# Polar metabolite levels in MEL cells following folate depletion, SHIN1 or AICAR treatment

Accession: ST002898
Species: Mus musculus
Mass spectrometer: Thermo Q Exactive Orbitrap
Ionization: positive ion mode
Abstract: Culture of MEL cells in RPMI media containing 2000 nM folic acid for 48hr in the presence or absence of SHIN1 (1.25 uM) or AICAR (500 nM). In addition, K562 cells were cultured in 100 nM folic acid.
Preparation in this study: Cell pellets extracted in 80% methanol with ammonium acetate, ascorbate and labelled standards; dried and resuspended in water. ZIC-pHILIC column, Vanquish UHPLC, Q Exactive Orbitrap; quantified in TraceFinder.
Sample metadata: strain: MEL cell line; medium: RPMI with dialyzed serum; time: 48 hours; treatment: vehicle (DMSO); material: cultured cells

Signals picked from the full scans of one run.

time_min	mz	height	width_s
4.25	161.056	9.2e6	14
4.25	120.066	5.8e6	23
4.25	162.076	4.4e6	40
4.27	302.071	3.2e6	14
4.27	386.147	2.3e6	10
4.30	216.098	4.0e6	30
4.32	130.050	4.0e6	18
4.32	203.053	3.2e6	16
4.34	200.120	3.1e6	27
4.42	136.062	3.0e6	16
4.44	143.082	2.4e8	18
4.44	125.071	9.3e6	18
4.46	214.119	5.8e6	33
4.49	370.135	2.5e6	20
4.53	217.082	7.6e7	18
4.53	141.114	4.6e6	18
4.53	137.035	2.8e6	17
4.56	199.072	2.0e7	18
4.56	191.067	4.5e6	17
4.56	167.045	3.5e6	17
4.58	173.092	2.6e7	16
4.63	261.108	2.5e6	23
4.68	176.114	2.0e7	6
4.68	410.110	3.0e6	18
4.68	261.001	2.8e6	20
4.70	240.072	6.3e7	16
4.70	245.027	2.3e7	26
4.70	205.035	1.3e7	17
4.70	188.056	3.4e6	17
4.70	470.095	1.9e7	16
4.70	382.079	7.3e6	13
4.70	469.099	4.5e6	16
4.72	278.087	4.2e6	17
4.75	471.099	3.1e6	15
4.75	289.056	7.0e6	16
4.77	475.051	4.2e6	20
4.79	220.118	1.2e7	28
4.79	113.071	9.4e6	6
4.79	118.066	6.5e6	57
4.79	155.045	3.3e6	18
4.79	354.103	3.3e6	27
4.79	344.045	2.4e6	30
4.79	241.155	2.3e6	21
4.82	628.175	3.2e6	16
4.89	120.081	4.8e6	17
4.91	176.114	1.5e8	17
4.91	129.105	5.8e7	17
4.91	201.087	3.3e7	36
4.91	175.111	1.2e7	17
4.91	166.087	1.0e7	16
4.91	111.081	3.2e6	17
4.94	128.102	4.4e6	17
5.06	150.076	2.4e6	30
5.13	148.061	3.0e7	59
5.13	254.125	2.9e6	15
5.15	120.066	8.9e6	26
5.20	183.077	3.0e6	17
5.20	288.083	2.4e6	65
5.22	282.119	4.9e6	23
5.27	112.051	2.2e6	16
5.32	247.093	9.0e6	23
5.32	83.060	2.4e6	6
5.37	86.097	3.7e6	10
5.39	155.082	7.8e6	19
5.39	174.090	2.2e6	16
5.42	173.092	3.2e8	16
5.44	83.060	3.7e6	7
5.46	111.055	1.9e8	16
5.49	129.066	1.5e8	16
5.56	132.102	3.9e7	16
5.56	139.119	3.8e7	16
5.56	113.071	1.6e7	6
5.56	86.097	9.7e6	10
5.56	308.098	5.7e6	22
5.56	143.082	3.2e6	6
5.61	206.054	3.1e6	14
5.61	184.072	2.9e6	16
5.63	159.077	1.0e7	12
5.63	162.076	9.6e6	6
5.66	230.114	3.7e6	17
5.70	192.087	4.3e6	19
5.82	162.076	3.9e7	10
5.85	120.066	4.6e6	20
5.90	162.076	4.2e7	6
5.90	173.056	1.1e7	33
5.90	130.050	5.0e6	27
5.90	195.038	2.7e6	33
5.94	113.071	1.0e7	13
5.94	173.092	9.9e6	13
5.94	304.150	4.6e6	22
5.94	217.082	2.6e6	55
5.94	171.077	2.6e6	93
6.02	162.076	3.7e7	6
6.04	132.102	5.5e7	19
6.04	139.119	3.9e7	20
6.04	86.097	1.7e7	19
6.04	231.098	1.0e7	26
6.04	92.110	5.9e6	20
6.06	118.086	5.0e6	257
6.11	259.093	2.3e6	42
6.14	102.055	1.3e7	9
6.14	307.114	3.4e6	26
6.14	277.103	3.3e6	20
6.16	131.082	4.0e6	14
6.24	292.114	4.5e6	12
6.28	125.071	8.8e6	9
6.33	102.055	2.8e7	12
6.42	203.103	3.4e8	17
6.45	120.066	3.7e7	36
6.45	142.098	1.3e7	20
6.45	125.071	1.1e7	13
6.45	185.092	8.8e6	30
6.45	156.072	8.4e6	24
6.45	150.059	3.1e6	24
6.45	138.076	3.0e6	35
6.45	138.049	2.6e6	17
6.47	221.113	2.6e6	42
6.54	143.082	3.4e6	27
6.54	341.156	3.1e6	17
6.54	119.082	2.6e6	29
6.57	204.087	6.6e6	20
6.57	222.097	5.6e6	22
6.57	244.079	3.1e6	25
6.57	186.076	2.6e6	20
6.64	159.077	4.4e7	13
6.64	141.066	2.9e7	16
6.71	119.082	2.4e6	18
6.71	173.092	2.4e6	16
6.86	212.095	1.8e7	104
6.86	146.045	2.3e6	16
7.01	202.119	2.3e7	29
7.01	173.056	9.4e6	16
7.01	195.038	5.9e6	14
7.01	307.114	4.6e6	22
7.03	292.114	2.6e6	15
7.15	146.165	4.7e6	27
7.18	170.129	4.7e6	12
7.18	165.051	3.1e6	31
7.18	77.091	2.2e6	12
7.22	124.100	1.7e7	12
7.22	201.040	2.8e6	16
7.26	130.050	4.6e6	11
7.26	205.119	3.5e6	11
7.26	201.087	3.2e6	11
7.26	261.072	2.3e6	18
7.28	271.093	1.4e7	8
7.30	70.065	1.1e7	9
7.30	231.098	3.9e6	11
7.30	204.051	2.7e6	9
7.30	116.066	2.5e6	14
7.30	200.017	2.3e6	11
7.34	189.040	1.3e7	11
7.34	195.062	1.1e7	11
7.34	160.024	7.7e6	11
7.34	157.061	6.7e6	11
7.34	178.035	5.4e6	11
7.34	129.018	3.5e6	11
7.34	134.061	2.5e6	11
7.37	117.074	4.2e7	18
7.37	116.066	5.6e6	14
7.37	116.075	4.2e6	18
7.37	121.081	2.6e6	18
7.41	116.071	7.3e8	16
7.41	122.085	8.2e7	16
7.41	117.068	2.6e6	18
7.41	75.076	2.3e6	18
7.45	292.114	6.4e6	8
7.49	177.051	6.8e6	11
7.49	145.025	2.9e6	14
7.49	241.155	2.5e6	18
7.53	116.067	2.6e6	9
7.57	247.093	4.2e7	16
7.58	261.108	1.1e7	14
7.60	176.056	2.5e6	14
7.60	192.051	2.3e6	14
7.64	192.109	4.3e7	14
7.64	182.081	3.0e7	14
7.64	174.085	7.2e6	14
7.64	145.100	6.4e6	14
7.64	165.055	6.1e6	14
7.64	136.076	5.1e6	14
7.64	263.076	4.8e6	17
7.68	399.147	2.4e6	10
7.76	189.087	3.0e7	16
7.76	354.103	2.1e7	19
7.76	206.103	2.1e7	14
7.76	89.035	1.3e7	7
7.76	225.072	1.0e7	18
7.76	217.082	1.0e7	14
7.76	230.027	7.8e6	18
7.76	190.035	7.6e6	18
7.76	208.045	5.4e6	18
7.76	171.077	3.3e6	16
7.83	89.035	4.5e7	7
7.83	257.077	1.0e7	11
7.83	376.085	3.9e6	33
7.83	257.027	2.2e6	13
7.87	154.057	2.3e6	14
7.91	89.035	9.0e7	14
7.91	177.062	1.6e7	11
